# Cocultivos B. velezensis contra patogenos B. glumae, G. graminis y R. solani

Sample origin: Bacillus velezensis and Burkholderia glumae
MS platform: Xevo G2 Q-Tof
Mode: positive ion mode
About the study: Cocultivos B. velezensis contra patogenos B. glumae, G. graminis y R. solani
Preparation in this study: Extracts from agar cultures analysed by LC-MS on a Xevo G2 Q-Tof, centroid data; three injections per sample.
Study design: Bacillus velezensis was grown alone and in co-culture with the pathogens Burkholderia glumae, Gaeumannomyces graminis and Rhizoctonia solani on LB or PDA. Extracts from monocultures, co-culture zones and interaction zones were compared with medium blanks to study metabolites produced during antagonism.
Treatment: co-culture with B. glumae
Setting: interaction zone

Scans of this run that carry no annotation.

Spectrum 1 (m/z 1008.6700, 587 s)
86.101/545
199.187/528
201.130/687
227.180/876
324.223/818
328.193/723
342.233/1000
441.278/736
455.314/914
685.466/624

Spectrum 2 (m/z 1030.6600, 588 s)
391.275/27
594.357/50
707.446/81
708.443/27
714.480/27
786.471/61
787.477/28
917.580/40
918.576/25
1030.660/1000

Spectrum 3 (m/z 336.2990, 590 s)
72.050/583
77.043/323
79.059/530
91.058/260
93.073/541
95.088/411
109.069/616
109.104/538
119.085/208
165.132/1000

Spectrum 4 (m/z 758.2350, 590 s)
147.070/353
149.050/283
207.041/138
221.090/259
267.009/159
281.057/1000
282.056/172
326.975/219
341.024/465
355.077/162

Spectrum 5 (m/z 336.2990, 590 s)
72.049/635
81.072/525
91.059/407
93.072/574
95.090/480
105.075/391
107.089/315
109.068/472
109.106/332
165.133/1000

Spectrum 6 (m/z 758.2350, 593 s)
73.050/109
147.071/324
149.050/190
207.036/141
221.090/216
281.058/1000
282.060/196
326.975/161
341.025/522
415.046/122

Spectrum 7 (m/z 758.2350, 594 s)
147.070/323
149.050/132
207.039/106
221.089/240
267.002/118
281.058/1000
282.056/158
283.058/107
326.974/170
341.025/489

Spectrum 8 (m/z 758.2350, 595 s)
147.070/341
149.048/183
207.037/173
221.091/273
267.011/122
281.057/1000
282.057/178
326.971/197
341.027/351
355.078/110

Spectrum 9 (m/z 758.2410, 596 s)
147.071/245
149.049/179
207.037/151
221.091/234
267.008/92
281.058/1000
282.058/134
326.977/225
341.025/420
342.027/137

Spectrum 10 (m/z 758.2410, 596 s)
147.070/279
149.049/216
207.040/141
221.090/258
267.006/95
281.058/1000
282.057/193
326.975/172
341.025/432
342.022/87

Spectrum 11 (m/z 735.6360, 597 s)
116.075/574
140.112/1000
185.133/995
203.147/383
352.289/654
353.292/173
439.363/934
457.371/288
593.532/237
594.519/146

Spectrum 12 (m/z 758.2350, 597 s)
147.071/274
149.051/190
207.040/124
221.089/218
267.003/80
281.057/1000
282.060/146
326.974/188
341.027/374
342.024/86
